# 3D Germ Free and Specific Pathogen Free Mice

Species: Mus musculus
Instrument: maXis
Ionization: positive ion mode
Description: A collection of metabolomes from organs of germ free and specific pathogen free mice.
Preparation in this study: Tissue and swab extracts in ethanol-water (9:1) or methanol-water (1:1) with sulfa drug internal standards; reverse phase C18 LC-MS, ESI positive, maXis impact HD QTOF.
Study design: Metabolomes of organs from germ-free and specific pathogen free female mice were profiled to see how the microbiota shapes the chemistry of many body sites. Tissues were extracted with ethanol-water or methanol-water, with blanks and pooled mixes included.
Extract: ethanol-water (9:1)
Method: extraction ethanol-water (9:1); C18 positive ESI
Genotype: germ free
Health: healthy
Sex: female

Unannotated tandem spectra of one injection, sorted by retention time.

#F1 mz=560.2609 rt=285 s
-----
560.261	100
514.039	16
410.162	16
371.762	14
368.919	17
344.044	15
225.752	18
200.139	14
129.108	15
125.032	15
-----

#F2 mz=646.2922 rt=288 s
-----
561.264	10
557.263	10
556.255	28
555.246	33
554.247	100
464.265	12
462.285	10
455.124	10
102.062	11
86.106	10
-----

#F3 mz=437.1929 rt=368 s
-----
437.190	100
390.835	9
379.355	9
370.847	12
340.257	10
321.931	11
303.127	8
288.066	14
267.200	10
253.151	8
-----

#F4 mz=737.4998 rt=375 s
-----
737.509	100
679.223	18
598.827	15
533.323	15
512.226	16
437.196	32
227.135	15
205.046	16
128.035	15
110.077	16
-----

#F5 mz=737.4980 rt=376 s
-----
737.500	100
574.956	10
505.231	11
438.188	11
437.202	10
336.191	10
240.103	10
177.165	10
117.097	10
104.115	9
-----

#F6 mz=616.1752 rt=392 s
-----
616.173	100
614.177	14
559.167	6
558.162	14
557.158	33
498.143	8
348.060	7
259.045	8
253.104	6
104.113	6
-----

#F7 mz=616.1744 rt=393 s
-----
616.175	100
558.228	6
558.164	25
557.165	20
544.151	7
504.199	5
321.079	6
270.953	6
125.008	6
120.095	6
-----

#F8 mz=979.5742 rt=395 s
-----
542.802	16
542.315	28
503.292	31
502.289	99
500.272	22
478.289	100
461.290	22
440.519	16
361.274	23
337.270	24
-----

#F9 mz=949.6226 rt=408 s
-----
570.269	8
542.340	7
518.323	10
499.213	6
497.341	47
496.337	100
478.326	11
475.240	7
184.077	15
104.114	19
-----

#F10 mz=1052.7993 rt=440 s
-----
706.926	11
673.427	11
539.391	26
538.400	77
537.460	14
537.393	100
533.235	12
421.231	14
375.181	11
321.247	12
-----

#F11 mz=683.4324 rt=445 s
-----
683.434	100
538.406	14
532.252	12
526.283	14
488.281	11
465.257	14
364.114	11
341.307	12
307.224	12
139.084	13
-----

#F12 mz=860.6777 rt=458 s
-----
631.174	14
538.394	33
537.519	14
537.390	100
486.250	15
482.182	14
343.183	17
283.995	15
248.894	15
87.053	14
-----

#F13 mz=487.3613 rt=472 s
-----
487.358	100
351.298	9
318.159	8
240.156	10
225.084	8
164.923	9
149.000	9
133.102	9
127.021	9
121.103	9
-----

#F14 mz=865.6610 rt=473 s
-----
539.394	17
538.396	31
537.392	100
507.239	6
427.217	5
351.267	8
350.269	9
349.283	14
347.254	5
202.916	5
-----

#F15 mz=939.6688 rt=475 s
-----
540.394	6
539.393	31
538.393	27
537.393	100
425.264	21
421.241	5
351.126	5
337.270	7
207.103	5
183.049	5
-----

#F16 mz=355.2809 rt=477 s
-----
355.279	100
312.662	17
230.139	20
189.099	16
184.075	28
135.121	16
129.094	16
121.112	17
101.067	20
93.080	15
-----

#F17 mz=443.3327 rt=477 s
-----
443.336	100
372.303	10
354.805	11
344.262	12
317.315	11
216.057	11
179.112	12
156.990	12
129.058	10
98.990	11
-----

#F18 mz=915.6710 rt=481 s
-----
540.399	3
539.398	11
538.400	26
538.227	3
537.393	100
401.265	5
377.266	3
-----

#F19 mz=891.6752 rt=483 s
-----
540.433	6
540.391	7
539.397	11
539.387	8
538.400	28
537.392	100
515.261	14
401.265	11
379.323	5
377.235	8
-----

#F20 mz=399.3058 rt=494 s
-----
399.307	100
343.216	13
296.297	15
232.131	12
219.253	10
180.074	13
169.128	13
123.088	14
119.023	10
118.095	13
-----

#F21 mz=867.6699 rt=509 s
-----
539.397	13
538.398	38
537.395	100
-----

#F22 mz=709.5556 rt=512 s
-----
380.284	10
379.280	100
355.272	15
354.269	25
353.265	92
352.258	8
351.250	17
350.284	10
184.067	6
177.014	6
-----

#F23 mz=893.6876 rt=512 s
-----
539.395	12
538.397	40
537.393	100
-----

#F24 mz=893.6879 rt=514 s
-----
539.395	13
538.398	37
537.477	5
537.394	100
379.282	3
-----

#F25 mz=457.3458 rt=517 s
-----
457.346	100
410.211	12
353.335	10
330.198	10
268.133	10
221.135	10
193.130	11
175.057	10
173.101	11
111.087	12
-----

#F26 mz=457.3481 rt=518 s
-----
457.347	100
449.241	11
422.170	11
406.820	12
321.144	9
309.241	10
293.240	12
216.183	12
97.067	10
95.095	11
-----

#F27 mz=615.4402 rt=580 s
-----
615.441	100
613.436	18
611.876	15
594.933	16
589.399	16
472.315	16
441.034	17
291.239	16
235.164	16
215.091	15
-----

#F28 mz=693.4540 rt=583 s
-----
693.454	100
691.433	5
506.358	9
505.348	12
484.364	6
483.371	4
438.216	5
437.212	12
211.099	11
125.097	4
-----

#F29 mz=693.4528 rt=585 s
-----
693.453	100
691.502	13
551.396	13
505.345	21
457.189	14
433.167	12
227.137	13
211.095	17
157.102	12
156.992	13
-----

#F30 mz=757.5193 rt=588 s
-----
757.518	43
545.359	18
313.219	18
214.160	23
186.127	33
185.075	32
184.076	100
175.163	24
157.113	32
117.097	66
-----

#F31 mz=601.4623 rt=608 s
-----
601.463	100
598.429	15
577.371	16
550.522	14
479.413	15
379.262	14
300.263	13
224.021	12
162.925	13
123.117	13
-----

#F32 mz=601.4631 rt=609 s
-----
601.464	100
541.400	10
526.454	11
371.162	15
247.106	10
187.125	10
184.894	11
164.150	9
117.073	11
87.051	10
-----

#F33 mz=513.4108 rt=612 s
-----
513.410	100
511.389	10
510.414	10
483.055	10
449.359	10
408.790	9
283.268	15
208.880	9
121.105	9
89.071	8
-----

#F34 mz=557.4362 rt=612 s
-----
557.436	100
513.365	12
504.213	11
447.297	14
446.717	14
442.969	13
411.207	14
389.339	13
226.973	15
173.090	12
-----

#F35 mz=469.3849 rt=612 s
-----
469.384	100
459.563	14
405.190	12
361.116	13
351.387	14
300.216	16
165.160	12
144.118	15
109.104	12
98.924	14
-----

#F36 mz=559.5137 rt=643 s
-----
559.512	100
557.458	17
557.420	12
511.298	11
361.206	11
279.188	19
177.112	12
155.073	12
149.933	10
80.956	11
-----

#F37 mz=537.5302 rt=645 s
-----
408.784	11
371.152	10
299.306	32
283.309	16
283.284	28
282.279	100
281.292	13
173.064	8
109.031	14
103.020	8
-----

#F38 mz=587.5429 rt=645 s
-----
587.547	100
585.463	29
585.353	20
484.838	14
471.088	14
421.214	13
343.229	14
321.133	13
136.088	13
124.094	14
-----

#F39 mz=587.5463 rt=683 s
-----
587.548	100
585.512	21
565.368	15
428.183	18
385.286	15
301.060	15
264.904	15
124.094	19
115.079	16
90.991	15
-----

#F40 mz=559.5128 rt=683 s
-----
559.514	100
557.463	25
433.079	16
401.382	16
374.234	16
250.196	20
221.008	20
203.007	16
169.006	16
140.073	17
-----

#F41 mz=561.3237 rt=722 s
-----
561.327	100
559.513	17
559.381	41
492.966	12
357.157	13
325.024	15
177.168	12
158.967	20
140.073	12
138.067	14
-----

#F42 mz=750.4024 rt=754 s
-----
748.495	12
747.481	15
712.380	19
711.381	30
710.381	26
709.379	100
704.849	11
703.435	12
427.121	11
349.098	10
-----

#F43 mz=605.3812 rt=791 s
-----
558.359	7
539.400	17
538.396	50
537.396	100
401.211	7
397.263	7
369.206	7
330.979	7
282.323	7
157.072	8
-----

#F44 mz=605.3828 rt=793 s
-----
540.393	9
539.397	11
538.396	36
537.494	7
537.394	100
369.209	7
299.122	7
200.952	14
158.967	9
81.039	7
-----

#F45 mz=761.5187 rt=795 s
-----
759.563	12
537.389	22
249.126	9
248.121	23
247.178	9
247.118	59
242.286	13
226.955	20
184.075	100
124.042	18
-----

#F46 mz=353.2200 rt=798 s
-----
230.141	100
201.165	11
191.107	11
183.088	10
149.098	14
149.074	12
148.091	69
131.828	11
124.094	25
116.936	12
-----
